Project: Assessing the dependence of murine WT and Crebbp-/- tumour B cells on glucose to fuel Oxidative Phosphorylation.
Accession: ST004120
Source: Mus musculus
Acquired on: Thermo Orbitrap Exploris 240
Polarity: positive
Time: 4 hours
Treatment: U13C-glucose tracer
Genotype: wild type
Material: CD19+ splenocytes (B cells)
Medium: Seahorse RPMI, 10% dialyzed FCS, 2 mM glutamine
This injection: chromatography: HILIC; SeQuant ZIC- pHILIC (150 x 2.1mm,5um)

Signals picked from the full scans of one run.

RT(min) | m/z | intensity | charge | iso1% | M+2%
19.24 | 663.454 | 7.3e4 | - | - | -
19.24 | 554.176 | 7.1e4 | - | - | -
19.24 | 421.234 | 7.0e4 | - | - | -
19.24 | 330.218 | 6.9e4 | - | - | -
19.24 | 613.182 | 6.8e4 | - | - | -
19.24 | 325.310 | 6.8e4 | - | - | -
19.24 | 216.196 | 6.6e4 | - | - | -
19.24 | 238.180 | 6.5e4 | - | - | -
19.24 | 311.258 | 6.3e4 | - | - | -
19.24 | 249.185 | 6.3e4 | - | - | -
19.24 | 376.319 | 6.2e4 | - | - | -
19.24 | 658.510 | 6.1e4 | - | - | -
19.24 | 265.216 | 5.7e4 | - | - | -
19.24 | 254.175 | 5.7e4 | - | - | -
19.24 | 339.326 | 5.6e4 | - | - | -
19.24 | 253.253 | 5.3e4 | - | - | -
19.24 | 325.274 | 5.3e4 | - | - | -
19.24 | 259.190 | 5.3e4 | - | - | -
19.24 | 556.442 | 5.2e4 | - | - | -
19.24 | 225.221 | 5.2e4 | - | - | -
19.24 | 244.227 | 5.0e4 | - | - | -
19.24 | 166.086 | 4.8e4 | - | - | -
19.24 | 426.189 | 4.8e4 | - | - | -
19.24 | 107.070 | 4.5e4 | - | - | -
19.24 | 109.101 | 4.5e4 | - | - | -
19.24 | 328.285 | 4.3e4 | - | - | -
19.24 | 205.086 | 4.3e4 | - | - | -
19.24 | 198.185 | 4.0e4 | - | - | -
19.26 | 391.284 | 5.5e5 | 1 | 27 | -
19.26 | 336.326 | 3.2e5 | - | - | -
19.26 | 250.178 | 2.4e5 | - | - | -
19.26 | 312.326 | 2.0e5 | 1 | 26 | -
19.26 | 241.216 | 1.7e5 | - | - | -
19.26 | 328.202 | 1.5e5 | - | - | -
19.26 | 236.201 | 1.3e5 | - | - | -
19.26 | 213.185 | 1.2e5 | - | - | -
19.26 | 229.180 | 8.8e4 | - | - | -
19.26 | 336.311 | 8.3e4 | - | - | -
19.26 | 329.154 | 8.0e4 | - | - | -
19.26 | 294.134 | 7.1e4 | - | - | -
19.26 | 282.279 | 6.3e4 | - | - | -
19.26 | 300.253 | 6.0e4 | - | - | -
19.26 | 240.171 | 5.5e4 | - | - | -
19.26 | 258.243 | 5.4e4 | - | - | -
19.26 | 285.243 | 4.9e4 | - | - | -
19.26 | 326.305 | 4.4e4 | - | - | -
19.26 | 179.162 | 4.3e4 | - | - | -
19.26 | 293.248 | 4.2e4 | - | - | -
19.26 | 358.163 | 4.0e4 | - | - | -
19.26 | 215.164 | 4.0e4 | - | - | -
19.27 | 425.363 | 3.1e5 | - | - | -
19.27 | 339.345 | 2.7e5 | - | - | -
19.27 | 611.185 | 2.5e5 | - | - | -
19.27 | 255.232 | 1.9e5 | - | - | -
19.27 | 220.133 | 1.8e5 | - | - | -
19.27 | 314.269 | 1.3e5 | - | - | -
19.27 | 424.363 | 1.1e5 | - | - | -
19.27 | 329.211 | 1.0e5 | - | - | -
19.27 | 336.181 | 9.8e4 | - | - | -
19.27 | 614.484 | 9.5e4 | - | - | -
19.27 | 234.185 | 8.5e4 | - | - | -
19.27 | 687.201 | 8.3e4 | - | - | -
19.27 | 239.201 | 8.3e4 | - | - | -
19.27 | 257.165 | 7.2e4 | - | - | -
19.27 | 279.232 | 6.8e4 | - | - | -
19.27 | 433.331 | 6.4e4 | - | - | -
19.27 | 259.169 | 6.2e4 | - | - | -
19.27 | 512.416 | 6.1e4 | - | - | -
19.27 | 311.164 | 6.0e4 | - | - | -
19.27 | 161.096 | 5.9e4 | - | - | -
19.27 | 314.305 | 5.9e4 | - | - | -
19.27 | 370.332 | 5.7e4 | - | - | -
19.27 | 338.267 | 5.3e4 | - | - | -
19.27 | 317.186 | 5.3e4 | - | - | -
19.27 | 275.258 | 4.9e4 | - | - | -
19.27 | 155.107 | 4.8e4 | - | - | -
19.27 | 375.189 | 4.8e4 | - | - | -
19.27 | 333.300 | 4.6e4 | - | - | -
19.27 | 335.197 | 4.3e4 | - | - | -
19.27 | 644.495 | 4.3e4 | - | - | -
19.27 | 527.435 | 4.1e4 | - | - | -
19.29 | 208.170 | 2.3e5 | - | - | -
19.29 | 680.480 | 2.1e5 | 1 | 47 | -
19.29 | 220.170 | 1.9e5 | - | - | -
19.29 | 296.052 | 1.3e5 | - | - | -
19.29 | 354.337 | 1.3e5 | - | - | -
19.29 | 243.149 | 1.2e5 | - | - | -
19.29 | 285.185 | 8.7e4 | - | - | -
19.29 | 330.264 | 8.2e4 | - | - | -
19.29 | 175.148 | 7.8e4 | - | - | -
19.29 | 258.206 | 6.9e4 | - | - | -
19.29 | 237.185 | 6.7e4 | - | - | -
19.29 | 301.180 | 6.3e4 | - | - | -
19.29 | 197.154 | 6.2e4 | - | - | -
19.29 | 407.226 | 5.9e4 | - | - | -
19.29 | 399.108 | 5.7e4 | - | - | -
19.29 | 232.170 | 4.9e4 | - | - | -
19.29 | 328.321 | 4.8e4 | - | - | -
19.29 | 287.200 | 4.1e4 | - | - | -
19.29 | 353.342 | 3.9e4 | - | - | -
19.30 | 256.227 | 1.8e5 | - | - | -
19.30 | 214.180 | 1.7e5 | - | - | -
19.30 | 210.185 | 1.2e5 | - | - | -
19.30 | 447.346 | 1.1e5 | - | - | -
19.30 | 413.266 | 9.6e4 | - | - | -
19.30 | 468.390 | 9.6e4 | - | - | -
19.30 | 364.342 | 9.2e4 | - | - | -
19.30 | 230.118 | 7.2e4 | - | - | -
19.30 | 428.205 | 7.1e4 | - | - | -
19.30 | 354.206 | 6.7e4 | - | - | -
19.30 | 283.165 | 6.7e4 | - | - | -
19.30 | 269.190 | 6.5e4 | - | - | -
19.30 | 228.232 | 6.1e4 | - | - | -
19.30 | 277.155 | 4.9e4 | - | - | -
19.30 | 351.207 | 4.7e4 | - | - | -
19.30 | 371.237 | 4.1e4 | - | - | -
19.30 | 320.165 | 4.1e4 | - | - | -
19.32 | 684.203 | 4.7e5 | - | - | -
19.32 | 178.159 | 3.3e5 | - | - | -
19.32 | 103.087 | 2.2e5 | - | - | -
19.32 | 686.200 | 1.9e5 | - | - | -
19.32 | 85.076 | 1.9e5 | - | - | -
19.32 | 212.143 | 1.8e5 | - | - | -
19.32 | 612.181 | 1.7e5 | - | - | -
19.32 | 267.175 | 1.3e5 | - | - | -
19.32 | 227.212 | 9.8e4 | - | - | -
19.32 | 249.127 | 8.3e4 | - | - | -
19.32 | 280.170 | 8.1e4 | - | - | -
19.32 | 283.169 | 7.8e4 | - | - | -
19.32 | 225.185 | 6.5e4 | - | - | -
19.32 | 441.298 | 5.7e4 | - | - | -
19.32 | 342.337 | 4.5e4 | - | - | -
19.32 | 196.170 | 4.2e4 | - | - | -
19.32 | 452.881 | 4.2e4 | - | - | -
19.32 | 201.148 | 4.1e4 | - | - | -
19.32 | 179.118 | 4.1e4 | - | - | -
19.33 | 758.222 | 2.5e5 | 1 | 68 | 57
19.33 | 226.159 | 1.3e5 | - | - | -
19.33 | 198.128 | 1.2e5 | - | - | -
19.35 | 833.242 | 1.0e5 | - | - | -
19.37 | 647.459 | 7.1e4 | - | - | -
19.38 | 181.170 | 4.2e4 | - | - | -
19.38 | 410.178 | 4.0e4 | - | - | -
19.40 | 832.241 | 1.4e5 | - | - | -
19.40 | 311.056 | 7.5e4 | - | - | -
19.41 | 180.102 | 8.6e4 | - | - | -
19.41 | 400.888 | 6.3e4 | - | - | -
19.41 | 515.987 | 5.0e4 | - | - | -
19.43 | 834.240 | 8.3e4 | 1 | 53 | -
19.45 | 232.112 | 4.6e5 | 1 | 18 | -
19.46 | 274.274 | 1.5e5 | 1 | 18 | -
19.50 | 246.243 | 5.5e4 | - | - | -
19.54 | 322.910 | 5.1e4 | - | - | -
19.56 | 85.076 | 4.0e5 | - | - | -
19.56 | 103.087 | 2.6e5 | - | - | -
19.61 | 369.348 | 1.0e5 | 1 | 24 | -
19.61 | 329.280 | 9.9e4 | - | - | -
19.64 | 147.092 | 7.5e5 | - | - | -
19.64 | 95.061 | 6.9e5 | - | - | -
19.69 | 85.076 | 8.3e5 | 1 | 4 | -
19.69 | 103.087 | 4.8e5 | - | - | -
19.69 | 98.071 | 3.7e5 | - | - | -
19.69 | 124.087 | 1.4e5 | - | - | -
19.69 | 101.071 | 1.1e5 | - | - | -
19.69 | 126.103 | 6.4e4 | - | - | -
19.69 | 110.071 | 6.4e4 | - | - | -
19.69 | 122.071 | 5.6e4 | - | - | -
19.71 | 119.082 | 2.2e5 | - | - | -
19.71 | 125.082 | 6.4e4 | - | - | -
19.71 | 86.084 | 4.6e4 | - | - | -
19.72 | 276.108 | 4.5e4 | - | - | -
19.75 | 95.061 | 6.6e5 | - | - | -
19.83 | 85.076 | 4.4e5 | - | - | -
19.83 | 103.087 | 2.5e5 | - | - | -
19.87 | 161.111 | 5.8e4 | - | - | -
19.90 | 194.085 | 4.8e5 | - | - | -
19.91 | 85.076 | 5.2e5 | - | - | -
19.91 | 103.087 | 2.6e5 | - | - | -
19.99 | 194.085 | 4.8e5 | - | - | -
19.99 | 161.110 | 5.4e4 | - | - | -
20.01 | 214.253 | 6.7e4 | - | - | -
20.01 | 242.284 | 6.6e4 | - | - | -
20.03 | 195.123 | 6.9e4 | - | - | -
20.06 | 85.076 | 6.3e5 | - | - | -
20.06 | 98.071 | 4.2e5 | - | - | -
20.06 | 103.087 | 3.1e5 | - | - | -
20.06 | 124.087 | 1.7e5 | - | - | -
20.14 | 212.088 | 8.2e4 | - | - | -
20.17 | 125.082 | 5.8e4 | - | - | -
20.19 | 119.082 | 2.4e5 | - | - | -
20.19 | 195.123 | 7.9e4 | - | - | -
20.19 | 97.076 | 5.0e4 | - | - | -
20.20 | 98.071 | 6.3e5 | - | - | -
20.20 | 103.087 | 5.1e5 | - | - | -
20.20 | 124.087 | 2.8e5 | - | - | -
20.20 | 101.071 | 1.5e5 | - | - | -
20.20 | 110.071 | 1.0e5 | - | - | -
20.20 | 122.071 | 9.8e4 | - | - | -
20.20 | 76.039 | 6.6e4 | - | - | -
20.20 | 86.084 | 5.8e4 | - | - | -
20.20 | 258.097 | 4.8e4 | - | - | -
20.20 | 115.087 | 4.5e4 | - | - | -
20.22 | 194.085 | 5.1e5 | - | - | -
20.26 | 194.085 | 5.1e5 | - | - | -
20.26 | 146.084 | 4.2e4 | - | - | -
20.30 | 85.076 | 8.0e5 | - | - | -
20.30 | 103.087 | 3.5e5 | - | - | -
20.36 | 194.085 | 5.4e5 | - | - | -
20.42 | 98.071 | 7.2e5 | - | - | -
20.42 | 103.087 | 3.8e5 | - | - | -
20.42 | 124.087 | 2.8e5 | - | - | -
20.55 | 85.076 | 7.9e5 | - | - | -
20.55 | 97.076 | 5.7e4 | - | - | -
20.61 | 103.087 | 7.5e5 | - | - | -
20.61 | 98.071 | 5.5e5 | - | - | -
20.61 | 119.082 | 4.7e5 | - | - | -
20.61 | 124.087 | 2.7e5 | - | - | -
20.61 | 101.071 | 2.4e5 | - | - | -
20.61 | 122.071 | 1.2e5 | - | - | -
20.61 | 76.039 | 6.7e4 | - | - | -
20.61 | 115.087 | 6.0e4 | - | - | -
20.63 | 172.072 | 9.0e4 | - | - | -
20.63 | 138.111 | 5.1e4 | - | - | -
20.64 | 110.071 | 1.3e5 | - | - | -
20.64 | 125.082 | 1.0e5 | - | - | -
20.64 | 126.103 | 7.2e4 | - | - | -
20.64 | 84.056 | 5.9e4 | - | - | -
20.69 | 212.088 | 8.8e4 | - | - | -
20.72 | 215.094 | 4.3e4 | - | - | -
20.77 | 194.085 | 6.1e5 | - | - | -
20.79 | 100.077 | 1.3e5 | - | - | -
20.79 | 161.110 | 6.9e4 | - | - | -
20.80 | 122.071 | 1.3e5 | - | - | -
20.80 | 115.087 | 4.6e4 | - | - | -
20.82 | 103.087 | 7.2e5 | - | - | -
20.82 | 98.071 | 4.9e5 | - | - | -
20.82 | 119.082 | 4.3e5 | - | - | -
20.82 | 101.071 | 2.1e5 | - | - | -
20.82 | 172.072 | 8.5e4 | - | - | -
20.82 | 87.055 | 6.9e4 | - | - | -
20.82 | 140.082 | 6.7e4 | - | - | -
20.82 | 144.077 | 4.7e4 | - | - | -
20.83 | 151.123 | 2.0e5 | - | - | -
20.85 | 137.107 | 5.0e5 | - | - | -
20.85 | 215.094 | 4.4e4 | - | - | -
20.88 | 194.085 | 5.6e5 | - | - | -
20.95 | 215.094 | 5.7e4 | - | - | -
20.96 | 195.123 | 9.0e4 | - | - | -
20.98 | 103.087 | 6.0e5 | - | - | -
20.98 | 124.087 | 2.6e5 | - | - | -
20.98 | 110.071 | 1.2e5 | - | - | -
20.98 | 125.082 | 8.3e4 | - | - | -
20.98 | 126.103 | 7.2e4 | - | - | -
20.98 | 97.076 | 6.4e4 | - | - | -
20.98 | 86.084 | 5.6e4 | - | - | -
20.98 | 76.039 | 4.2e4 | - | - | -
20.99 | 98.071 | 4.1e5 | - | - | -
20.99 | 220.178 | 4.4e4 | - | - | -
21.04 | 219.174 | 2.4e5 | - | - | -
21.06 | 85.076 | 8.3e5 | - | - | -
21.06 | 103.087 | 3.5e5 | - | - | -
21.06 | 98.071 | 3.0e5 | - | - | -
21.06 | 124.087 | 1.2e5 | - | - | -
21.06 | 101.071 | 1.2e5 | - | - | -
21.12 | 146.084 | 4.4e4 | - | - | -
21.15 | 298.347 | 9.2e4 | - | - | -
21.15 | 212.089 | 9.2e4 | - | - | -
21.21 | 195.123 | 8.2e4 | - | - | -
21.21 | 215.094 | 5.3e4 | - | - | -
21.23 | 194.085 | 5.6e5 | - | - | -
21.23 | 212.089 | 1.1e5 | - | - | -
21.32 | 85.076 | 4.2e5 | - | - | -
21.32 | 124.087 | 1.1e5 | - | - | -
21.34 | 195.123 | 8.5e4 | - | - | -
21.36 | 103.087 | 6.4e5 | - | - | -
21.36 | 101.071 | 2.0e5 | - | - | -
21.36 | 110.071 | 7.4e4 | - | - | -
21.40 | 194.085 | 6.9e5 | - | - | -
21.40 | 172.072 | 7.1e4 | - | - | -
21.43 | 103.087 | 5.1e5 | - | - | -
21.48 | 100.077 | 1.0e5 | - | - | -
21.50 | 98.071 | 2.7e5 | - | - | -
21.51 | 212.090 | 1.1e5 | - | - | -
21.51 | 195.123 | 7.0e4 | - | - | -
21.53 | 213.101 | 4.4e4 | - | - | -
21.55 | 161.111 | 5.9e4 | - | - | -
21.56 | 85.076 | 8.6e5 | - | - | -
21.56 | 98.071 | 7.7e5 | - | - | -
21.56 | 103.087 | 4.2e5 | - | - | -
21.56 | 124.087 | 2.5e5 | - | - | -
21.56 | 101.071 | 1.5e5 | - | - | -
21.63 | 194.085 | 6.2e5 | - | - | -
21.70 | 213.101 | 4.8e4 | - | - | -
21.72 | 95.061 | 8.0e5 | - | - | -
21.72 | 212.088 | 1.4e5 | - | - | -
21.72 | 195.123 | 9.9e4 | - | - | -
21.72 | 215.094 | 6.5e4 | - | - | -
21.72 | 380.174 | 5.7e4 | - | - | -
21.72 | 97.992 | 4.0e4 | - | - | -
21.81 | 195.123 | 8.2e4 | - | - | -
21.93 | 194.085 | 6.8e5 | - | - | -
21.96 | 104.107 | 3.9e4 | - | - | -
21.97 | 98.071 | 3.4e5 | - | - | -
21.97 | 124.087 | 1.9e5 | - | - | -
21.97 | 195.123 | 7.6e4 | - | - | -
21.97 | 647.459 | 5.7e4 | 1 | 66 | -
21.99 | 85.076 | 6.6e5 | - | - | -
21.99 | 103.087 | 4.5e5 | - | - | -
21.99 | 101.071 | 1.3e5 | - | - | -
22.07 | 103.087 | 6.3e5 | - | - | -
22.07 | 98.071 | 4.9e5 | - | - | -
22.07 | 101.071 | 1.7e5 | - | - | -
22.07 | 124.087 | 1.5e5 | - | - | -
22.07 | 126.103 | 9.9e4 | - | - | -
22.07 | 122.071 | 8.6e4 | - | - | -
22.07 | 195.123 | 7.5e4 | - | - | -
22.08 | 215.094 | 6.4e4 | - | - | -
22.12 | 194.085 | 6.3e5 | - | - | -
22.12 | 175.133 | 4.0e4 | - | - | -
22.18 | 95.061 | 6.9e5 | - | - | -
22.24 | 85.076 | 2.8e5 | - | - | -
22.24 | 103.087 | 1.9e5 | - | - | -
22.24 | 212.088 | 1.2e5 | - | - | -
22.24 | 124.087 | 9.9e4 | - | - | -
22.27 | 195.123 | 9.0e4 | - | - | -
22.29 | 213.101 | 5.6e4 | - | - | -
22.40 | 95.061 | 7.1e5 | - | - | -
22.42 | 85.076 | 8.0e5 | - | - | -
22.42 | 98.071 | 4.6e5 | - | - | -
22.42 | 103.087 | 4.6e5 | - | - | -
22.42 | 124.087 | 2.1e5 | - | - | -
22.42 | 101.071 | 1.1e5 | - | - | -
22.42 | 172.072 | 1.1e5 | - | - | -
22.46 | 194.085 | 6.8e5 | - | - | -
22.49 | 212.089 | 1.5e5 | - | - | -
22.53 | 103.087 | 6.6e5 | - | - | -
22.53 | 98.071 | 4.0e5 | - | - | -
22.53 | 124.087 | 2.0e5 | - | - | -
22.53 | 101.071 | 1.8e5 | - | - | -
22.53 | 115.087 | 5.8e4 | - | - | -
22.59 | 194.085 | 6.9e5 | - | - | -
22.62 | 95.061 | 7.1e5 | - | - | -
22.64 | 195.123 | 8.9e4 | - | - | -
22.68 | 98.071 | 2.7e5 | - | - | -
22.73 | 103.087 | 6.0e5 | - | - | -
22.73 | 124.087 | 1.6e5 | - | - | -
22.73 | 122.071 | 8.6e4 | - | - | -
22.73 | 97.076 | 5.3e4 | - | - | -
22.80 | 194.085 | 7.3e5 | - | - | -
22.80 | 213.101 | 6.3e4 | - | - | -
22.89 | 194.085 | 7.9e5 | - | - | -
22.89 | 195.123 | 7.7e4 | - | - | -
22.94 | 85.076 | 8.1e5 | - | - | -
22.94 | 164.143 | 6.2e5 | - | - | -
22.94 | 103.087 | 4.7e5 | - | - | -
22.96 | 195.123 | 8.4e4 | - | - | -
